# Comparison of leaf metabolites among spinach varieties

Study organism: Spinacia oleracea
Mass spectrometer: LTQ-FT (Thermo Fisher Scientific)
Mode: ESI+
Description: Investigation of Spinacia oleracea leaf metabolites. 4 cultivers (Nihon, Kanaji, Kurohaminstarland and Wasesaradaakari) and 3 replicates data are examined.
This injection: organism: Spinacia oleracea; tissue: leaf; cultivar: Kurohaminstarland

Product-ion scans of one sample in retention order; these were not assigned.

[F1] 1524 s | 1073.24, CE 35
vs, above 50% of base peak at m/z 1045.95.
s, 15-50% at m/z 366.56 / 880.51 / 964.24.

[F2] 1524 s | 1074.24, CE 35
vs, above 50% of base peak at m/z 1052.13.
s, 15-50% at m/z 838.52 / 841.77 / 912.14 / 1058.71.
m, 4-15% at m/z 898.37.

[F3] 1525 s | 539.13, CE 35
vs, above 50% of base peak at m/z 361.15 / 362.20 / 363.14.

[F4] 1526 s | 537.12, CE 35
vs, above 50% of base peak at m/z 361.07.

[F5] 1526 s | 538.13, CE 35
vs, above 50% of base peak at m/z 361.09 / 362.09.

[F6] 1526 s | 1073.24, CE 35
vs, above 50% of base peak at m/z 1051.74.
s, 15-50% at m/z 370.91 / 512.48 / 680.92 / 754.55.
m, 4-15% at m/z 544.16 / 898.52 / 1055.37.

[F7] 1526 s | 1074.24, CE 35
vs, above 50% of base peak at m/z 1042.29.
s, 15-50% at m/z 745.35 / 835.07 / 1011.54 / 1019.99 / 1041.66.
m, 4-15% at m/z 726.88.

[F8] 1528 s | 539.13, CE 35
vs, above 50% of base peak at m/z 361.12 / 362.14 / 363.16.

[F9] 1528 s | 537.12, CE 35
vs, above 50% of base peak at m/z 361.12.

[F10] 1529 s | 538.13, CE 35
vs, above 50% of base peak at m/z 361.15 / 362.12.

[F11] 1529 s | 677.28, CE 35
vs, above 50% of base peak at m/z 589.55 / 648.22 / 659.14.
s, 15-50% at m/z 344.41 / 429.44 / 480.04 / 563.87 / 627.25 / 632.92 / 640.15 / 641.24 / 645.12 / 649.21.
m, 4-15% at m/z 507.90.

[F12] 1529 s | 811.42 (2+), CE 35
vs, above 50% of base peak at m/z 736.99.
s, 15-50% at m/z 680.51 / 788.48.
m, 4-15% at m/z 666.22 / 679.91 / 722.76 / 728.06 / 736.33 / 793.65 / 1066.45 / 1164.64 / 1165.57 / 1166.56 / 1222.48.

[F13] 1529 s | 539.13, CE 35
vs, above 50% of base peak at m/z 361.17 / 362.14 / 363.12.

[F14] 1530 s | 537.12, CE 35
vs, above 50% of base peak at m/z 361.07.

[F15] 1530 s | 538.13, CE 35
vs, above 50% of base peak at m/z 361.11 / 362.14.

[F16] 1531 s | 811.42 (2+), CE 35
vs, above 50% of base peak at m/z 680.12 / 736.69.
s, 15-50% at m/z 737.44 / 788.23 / 1165.51.
m, 4-15% at m/z 666.50 / 680.95 / 722.97 / 736.09 / 788.83 / 793.13 / 1065.44 / 1164.45 / 1222.60.

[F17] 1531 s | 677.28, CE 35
vs, above 50% of base peak at m/z 645.36 / 659.02.
s, 15-50% at m/z 274.57 / 372.03 / 436.48 / 454.18 / 464.26 / 483.53 / 519.98 / 522.22 / 595.73.
m, 4-15% at m/z 255.11 / 507.75 / 663.42.

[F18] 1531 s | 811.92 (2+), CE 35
vs, above 50% of base peak at m/z 680.53 / 737.41.
s, 15-50% at m/z 723.28 / 736.69 / 788.93 / 1166.50.
m, 4-15% at m/z 666.31 / 667.07 / 681.40 / 728.35 / 794.54 / 1067.51 / 1165.53 / 1223.50.

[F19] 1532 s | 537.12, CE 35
vs, above 50% of base peak at m/z 361.12.

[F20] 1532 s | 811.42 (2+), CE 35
vs, above 50% of base peak at m/z 736.99.
s, 15-50% at m/z 680.12 / 680.93 / 788.42 / 1165.51.
m, 4-15% at m/z 666.21 / 722.84 / 728.12 / 736.32 / 794.04 / 1066.47 / 1164.53 / 1166.47 / 1222.57.

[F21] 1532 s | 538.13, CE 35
vs, above 50% of base peak at m/z 361.16 / 362.13.

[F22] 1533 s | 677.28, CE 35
vs, above 50% of base peak at m/z 645.16.
s, 15-50% at m/z 461.36 / 601.43 / 609.22 / 627.07 / 628.88 / 659.06 / 666.80.
m, 4-15% at m/z 324.96 / 450.41 / 505.93 / 520.06 / 596.28 / 616.92.

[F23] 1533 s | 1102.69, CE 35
vs, above 50% of base peak at m/z 665.29 / 666.24.
s, 15-50% at m/z 485.29 / 648.26 / 971.41 / 1044.38 / 1084.53.
m, 4-15% at m/z 487.30 / 504.48 / 608.26 / 647.59 / 659.88 / 874.64 / 892.34.

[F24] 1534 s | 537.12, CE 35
vs, above 50% of base peak at m/z 361.13.

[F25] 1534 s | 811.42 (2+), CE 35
vs, above 50% of base peak at m/z 736.78.
s, 15-50% at m/z 666.48 / 680.20 / 737.47 / 788.29 / 1165.54.
m, 4-15% at m/z 680.95 / 722.78 / 788.93 / 793.54 / 1066.40 / 1164.50 / 1166.55 / 1222.61.

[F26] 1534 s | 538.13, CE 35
vs, above 50% of base peak at m/z 361.16 / 362.14.

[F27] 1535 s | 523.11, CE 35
vs, above 50% of base peak at m/z 347.08.
m, 4-15% at m/z 361.20.

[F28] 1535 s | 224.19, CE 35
vs, above 50% of base peak at m/z 183.16 / 207.17 / 208.05.
s, 15-50% at m/z 165.09 / 178.14 / 206.21.
m, 4-15% at m/z 154.32 / 180.26 / 181.02 / 182.30 / 189.19 / 202.26 / 209.98 / 214.84.

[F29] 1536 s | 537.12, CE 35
vs, above 50% of base peak at m/z 361.12.

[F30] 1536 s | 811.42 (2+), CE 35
vs, above 50% of base peak at m/z 736.91.
s, 15-50% at m/z 680.20 / 1165.54.
m, 4-15% at m/z 666.51 / 680.85 / 722.96 / 727.97 / 737.89 / 788.30 / 789.13 / 793.68 / 1066.41 / 1164.59 / 1222.57.

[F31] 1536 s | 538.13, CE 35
vs, above 50% of base peak at m/z 361.13 / 362.11.

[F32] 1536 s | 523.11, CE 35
vs, above 50% of base peak at m/z 347.08.

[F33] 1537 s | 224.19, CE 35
vs, above 50% of base peak at m/z 183.10 / 207.17 / 208.14.
s, 15-50% at m/z 178.23.
m, 4-15% at m/z 121.29 / 165.13 / 175.21 / 182.00 / 192.98 / 196.04 / 200.86 / 206.07 / 210.17 / 214.65.

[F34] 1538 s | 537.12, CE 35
vs, above 50% of base peak at m/z 361.10.

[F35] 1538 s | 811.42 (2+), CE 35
vs, above 50% of base peak at m/z 680.17 / 736.75.
s, 15-50% at m/z 666.21 / 680.90 / 737.47 / 788.31 / 1165.51.
m, 4-15% at m/z 722.70 / 727.96 / 789.00 / 793.59 / 1066.43 / 1164.58 / 1222.54.

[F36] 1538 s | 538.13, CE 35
vs, above 50% of base peak at m/z 361.14.
s, 15-50% at m/z 362.15.

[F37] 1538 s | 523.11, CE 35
vs, above 50% of base peak at m/z 347.07.

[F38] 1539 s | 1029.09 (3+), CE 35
vs, above 50% of base peak at m/z 990.44 / 995.78 / 1001.19 / 1009.95 / 1188.87 / 1192.92 / 1209.39 / 1380.01 / 1435.53.
s, 15-50% at m/z 987.05 / 1143.58 / 1166.76 / 1169.40 / 1183.04.

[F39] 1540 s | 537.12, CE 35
vs, above 50% of base peak at m/z 361.11.

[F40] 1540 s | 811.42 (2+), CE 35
vs, above 50% of base peak at m/z 680.49 / 736.73.
s, 15-50% at m/z 666.24 / 679.77 / 722.94 / 737.48 / 788.51 / 1165.50.
m, 4-15% at m/z 727.90 / 793.55 / 1065.47 / 1066.44 / 1164.54 / 1166.54.

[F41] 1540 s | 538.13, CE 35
vs, above 50% of base peak at m/z 362.14.
s, 15-50% at m/z 361.14.

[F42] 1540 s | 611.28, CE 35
vs, above 50% of base peak at m/z 398.24 / 399.26 / 449.25 / 450.23.
s, 15-50% at m/z 195.11 / 397.24 / 448.26 / 579.37.
m, 4-15% at m/z 196.12 / 366.20 / 436.29 / 437.22 / 438.16 / 578.37.

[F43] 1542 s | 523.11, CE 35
vs, above 50% of base peak at m/z 347.07.

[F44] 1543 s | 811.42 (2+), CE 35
vs, above 50% of base peak at m/z 736.78.
s, 15-50% at m/z 680.17 / 680.90 / 722.74 / 737.41 / 788.48 / 1165.48.
m, 4-15% at m/z 666.24 / 723.49 / 793.58 / 1066.48 / 1164.50 / 1166.53 / 1222.53.

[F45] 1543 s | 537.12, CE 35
vs, above 50% of base peak at m/z 361.08.

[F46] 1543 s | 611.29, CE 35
vs, above 50% of base peak at m/z 398.20 / 399.24 / 449.20 / 450.18.
s, 15-50% at m/z 397.17 / 448.31 / 579.26.
m, 4-15% at m/z 195.09 / 196.22 / 366.19 / 367.30 / 370.32 / 437.15 / 438.11.

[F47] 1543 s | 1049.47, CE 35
vs, above 50% of base peak at m/z 798.48 / 907.63 / 960.47 / 1003.89.
s, 15-50% at m/z 339.10 / 583.83 / 825.80 / 840.24 / 920.48 / 987.18 / 1021.71 / 1023.31 / 1031.65.
m, 4-15% at m/z 948.37.

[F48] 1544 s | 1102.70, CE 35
vs, above 50% of base peak at m/z 665.23 / 666.19 / 1044.46 / 1084.45.
s, 15-50% at m/z 485.13 / 486.25 / 607.38 / 647.18 / 648.42 / 893.31.
m, 4-15% at m/z 608.12 / 892.47 / 971.61 / 1063.66.

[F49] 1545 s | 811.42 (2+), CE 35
vs, above 50% of base peak at m/z 736.79.
s, 15-50% at m/z 666.35 / 679.92 / 680.53 / 722.96 / 737.59 / 788.51 / 1165.59.
m, 4-15% at m/z 793.79 / 1065.52 / 1066.53 / 1164.42 / 1221.62 / 1222.55.

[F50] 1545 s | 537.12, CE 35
vs, above 50% of base peak at m/z 361.07.

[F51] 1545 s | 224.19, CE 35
vs, above 50% of base peak at m/z 178.21 / 207.13 / 208.10.
s, 15-50% at m/z 182.46 / 183.08 / 206.15.
m, 4-15% at m/z 148.20 / 165.19 / 168.01 / 192.98 / 196.20 / 209.33 / 210.27 / 213.30.

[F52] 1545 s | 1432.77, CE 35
vs, above 50% of base peak at m/z 1352.82 / 1355.84.
s, 15-50% at m/z 1396.62.

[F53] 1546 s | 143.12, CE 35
vs, above 50% of base peak at m/z 125.16.
m, 4-15% at m/z 102.10 / 122.11 / 122.74.

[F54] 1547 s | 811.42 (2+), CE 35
vs, above 50% of base peak at m/z 736.89.
s, 15-50% at m/z 680.24 / 788.52 / 1165.50.
m, 4-15% at m/z 666.17 / 680.97 / 722.97 / 737.85 / 793.30 / 793.98 / 1065.49 / 1066.52 / 1164.48 / 1222.49.

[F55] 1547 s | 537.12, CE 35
vs, above 50% of base peak at m/z 361.13.
m, 4-15% at m/z 347.08.

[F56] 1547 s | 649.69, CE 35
vs, above 50% of base peak at m/z 584.91 / 615.25 / 634.11.
s, 15-50% at m/z 289.21 / 464.22 / 472.77 / 518.68 / 537.18 / 552.31 / 603.15 / 613.77 / 631.31.
m, 4-15% at m/z 417.25 / 505.50.

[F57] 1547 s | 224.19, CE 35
vs, above 50% of base peak at m/z 178.12 / 183.11 / 207.17 / 208.13.
s, 15-50% at m/z 165.02 / 206.32.
m, 4-15% at m/z 159.17 / 167.03 / 168.36 / 189.08 / 196.18 / 197.07 / 200.51 / 215.28.

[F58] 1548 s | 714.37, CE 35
vs, above 50% of base peak at m/z 696.93.
s, 15-50% at m/z 560.96.
m, 4-15% at m/z 288.96 / 360.10 / 362.15 / 396.52 / 543.96 / 553.57 / 611.93 / 643.54 / 685.30 / 691.06 / 695.33 / 697.80.

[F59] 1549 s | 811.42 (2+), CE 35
vs, above 50% of base peak at m/z 680.25 / 737.17.
s, 15-50% at m/z 666.19 / 680.89 / 736.49 / 1165.54.
m, 4-15% at m/z 722.76 / 788.31 / 789.08 / 793.21 / 794.00 / 1164.64 / 1166.53 / 1222.57.

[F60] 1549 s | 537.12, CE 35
vs, above 50% of base peak at m/z 361.08.
s, 15-50% at m/z 347.18.

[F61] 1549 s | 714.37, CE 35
vs, above 50% of base peak at m/z 697.05.
s, 15-50% at m/z 561.09 / 678.53 / 695.48.
m, 4-15% at m/z 359.98 / 611.79 / 641.09 / 643.58 / 644.32 / 685.61 / 688.11 / 689.66 / 692.90 / 698.05.

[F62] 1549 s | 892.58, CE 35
vs, above 50% of base peak at m/z 856.64 / 871.08.
s, 15-50% at m/z 747.66 / 847.63 / 868.79 / 869.78 / 871.86 / 875.84.
m, 4-15% at m/z 359.97 / 764.74 / 801.38 / 824.26 / 854.50 / 872.90.

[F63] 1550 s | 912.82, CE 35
vs, above 50% of base peak at m/z 893.80.
s, 15-50% at m/z 745.36 / 751.30 / 813.09 / 866.38.
m, 4-15% at m/z 301.23 / 589.83 / 596.49 / 612.26 / 624.07 / 665.95 / 735.85 / 874.35 / 894.60.

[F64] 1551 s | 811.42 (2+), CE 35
vs, above 50% of base peak at m/z 680.24 / 736.73.
s, 15-50% at m/z 666.50 / 722.91 / 737.43 / 788.25 / 1165.51.
m, 4-15% at m/z 680.93 / 788.89 / 793.64 / 1066.48 / 1164.59 / 1166.57 / 1222.52.

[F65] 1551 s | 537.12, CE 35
vs, above 50% of base peak at m/z 361.10.
s, 15-50% at m/z 347.12.

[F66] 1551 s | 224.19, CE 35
vs, above 50% of base peak at m/z 178.14 / 208.06.
s, 15-50% at m/z 165.25 / 183.01 / 207.02.
m, 4-15% at m/z 150.37 / 159.19 / 164.59 / 188.19 / 193.42 / 196.98 / 203.07 / 209.12 / 210.07.

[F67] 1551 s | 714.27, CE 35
vs, above 50% of base peak at m/z 697.03.
s, 15-50% at m/z 561.08 / 643.81 / 678.26.
m, 4-15% at m/z 289.04 / 360.00 / 518.74 / 554.10 / 568.22 / 657.55 / 683.76 / 691.02 / 695.44 / 698.13.

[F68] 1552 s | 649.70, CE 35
vs, above 50% of base peak at m/z 464.25 / 507.93 / 561.37 / 617.10 / 633.70 / 636.83.
s, 15-50% at m/z 289.06 / 473.02 / 552.09 / 574.02 / 598.98 / 612.01 / 621.26 / 631.21.

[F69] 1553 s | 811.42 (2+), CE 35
vs, above 50% of base peak at m/z 736.91.
s, 15-50% at m/z 680.39.
m, 4-15% at m/z 666.18 / 722.80 / 737.87 / 788.24 / 788.87 / 793.51 / 1066.47 / 1164.52 / 1165.55 / 1222.49.

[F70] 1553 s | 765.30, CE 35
vs, above 50% of base peak at m/z 608.14 / 733.11.
s, 15-50% at m/z 550.15 / 576.11 / 715.05 / 729.21.
m, 4-15% at m/z 401.11 / 593.95 / 673.20 / 689.21 / 697.26 / 705.15 / 747.21.

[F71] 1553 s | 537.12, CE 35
vs, above 50% of base peak at m/z 361.11.
s, 15-50% at m/z 347.08.

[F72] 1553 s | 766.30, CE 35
vs, above 50% of base peak at m/z 609.09 / 734.12.
s, 15-50% at m/z 550.21 / 551.25 / 576.10 / 577.21 / 608.11 / 716.16 / 730.12 / 733.15.
m, 4-15% at m/z 698.18 / 706.09 / 715.05 / 748.14.

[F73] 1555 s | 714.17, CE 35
vs, above 50% of base peak at m/z 696.83 / 698.45.
s, 15-50% at m/z 553.82 / 675.79 / 678.28 / 697.57.

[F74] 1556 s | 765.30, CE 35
vs, above 50% of base peak at m/z 608.08 / 733.14.
s, 15-50% at m/z 550.24 / 576.07 / 715.04.
m, 4-15% at m/z 401.21 / 594.04 / 673.20 / 689.23 / 697.24 / 705.13 / 729.16 / 747.10.

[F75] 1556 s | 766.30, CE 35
vs, above 50% of base peak at m/z 734.32.
s, 15-50% at m/z 551.20 / 577.19 / 608.24 / 609.12 / 716.30 / 733.40.
m, 4-15% at m/z 576.15 / 674.27 / 690.07 / 698.27 / 706.22 / 730.24 / 748.08.

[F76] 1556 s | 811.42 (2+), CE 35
vs, above 50% of base peak at m/z 736.75.
s, 15-50% at m/z 680.18 / 680.88 / 737.46 / 788.44 / 1165.56.
m, 4-15% at m/z 666.50 / 722.42 / 723.03 / 793.51 / 1066.44 / 1164.54 / 1166.52 / 1222.51.

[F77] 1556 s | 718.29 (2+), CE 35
vs, above 50% of base peak at m/z 564.19 / 652.20.
s, 15-50% at m/z 313.08 / 513.28 / 579.17 / 586.22 / 849.40 / 995.47 / 1127.35 / 1303.34.
m, 4-15% at m/z 498.29 / 695.27 / 801.11 / 977.30.

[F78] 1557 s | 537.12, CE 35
vs, above 50% of base peak at m/z 361.07.
m, 4-15% at m/z 347.07.

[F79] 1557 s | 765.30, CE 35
vs, above 50% of base peak at m/z 608.11 / 733.22.
s, 15-50% at m/z 550.17 / 576.10 / 715.18.
m, 4-15% at m/z 594.06 / 673.19 / 689.19 / 697.18 / 705.10 / 729.14 / 747.19.

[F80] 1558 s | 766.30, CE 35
vs, above 50% of base peak at m/z 734.17.
s, 15-50% at m/z 551.28 / 576.10 / 577.19 / 608.08 / 609.08 / 716.12 / 733.25.
m, 4-15% at m/z 550.13 / 698.28 / 706.19 / 715.34 / 730.19 / 748.13.

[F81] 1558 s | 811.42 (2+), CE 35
vs, above 50% of base peak at m/z 736.88.
s, 15-50% at m/z 679.89 / 680.52 / 788.46 / 1165.49.
m, 4-15% at m/z 666.39 / 722.79 / 728.16 / 737.87 / 793.63 / 1066.54 / 1164.49 / 1166.48 / 1222.49.

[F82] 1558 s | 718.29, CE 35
vs, above 50% of base peak at m/z 564.20 / 652.24.
s, 15-50% at m/z 313.26 / 513.19 / 533.26 / 542.12 / 579.07 / 586.28.
m, 4-15% at m/z 466.45 / 498.09 / 629.26 / 630.18 / 645.09 / 696.28.

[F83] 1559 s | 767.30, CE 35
vs, above 50% of base peak at m/z 735.09.
s, 15-50% at m/z 578.11 / 609.09 / 610.10.
m, 4-15% at m/z 551.44 / 552.31 / 577.11 / 608.02 / 675.03 / 699.18 / 707.14 / 717.08 / 731.22 / 749.16.

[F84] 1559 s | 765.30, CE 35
vs, above 50% of base peak at m/z 608.08 / 733.16.
s, 15-50% at m/z 550.18 / 576.24 / 715.16.
m, 4-15% at m/z 401.16 / 594.09 / 673.15 / 689.24 / 697.13 / 705.19 / 729.15 / 747.17.

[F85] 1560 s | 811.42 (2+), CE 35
vs, above 50% of base peak at m/z 680.25 / 736.74.
s, 15-50% at m/z 666.28 / 722.94 / 737.40 / 1165.47.
m, 4-15% at m/z 681.06 / 788.26 / 788.93 / 793.58 / 1066.37 / 1164.39 / 1166.50 / 1222.52.

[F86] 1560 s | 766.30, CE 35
vs, above 50% of base peak at m/z 609.07 / 734.28.
s, 15-50% at m/z 551.22 / 576.14 / 577.21 / 608.02 / 716.12 / 730.14 / 733.38.
m, 4-15% at m/z 550.13 / 690.18 / 698.12 / 706.15 / 748.11.

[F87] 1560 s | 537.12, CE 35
vs, above 50% of base peak at m/z 361.14.

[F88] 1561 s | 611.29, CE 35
vs, above 50% of base peak at m/z 398.18 / 399.29 / 449.25 / 450.21.
s, 15-50% at m/z 397.18 / 448.21 / 579.38.
m, 4-15% at m/z 195.16 / 196.19 / 367.16 / 436.31 / 437.17 / 438.19 / 578.51.

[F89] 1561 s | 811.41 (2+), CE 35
vs, above 50% of base peak at m/z 736.92.
s, 15-50% at m/z 666.22 / 680.20 / 788.27 / 1165.48.
m, 4-15% at m/z 680.98 / 722.77 / 723.45 / 736.30 / 788.92 / 793.58 / 1066.41 / 1164.46 / 1222.55.

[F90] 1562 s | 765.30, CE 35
vs, above 50% of base peak at m/z 608.12 / 733.18.
s, 15-50% at m/z 550.24 / 576.21 / 715.10.
m, 4-15% at m/z 594.11 / 673.16 / 689.29 / 697.21 / 705.05 / 729.21 / 746.98.

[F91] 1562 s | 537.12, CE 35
vs, above 50% of base peak at m/z 361.07.
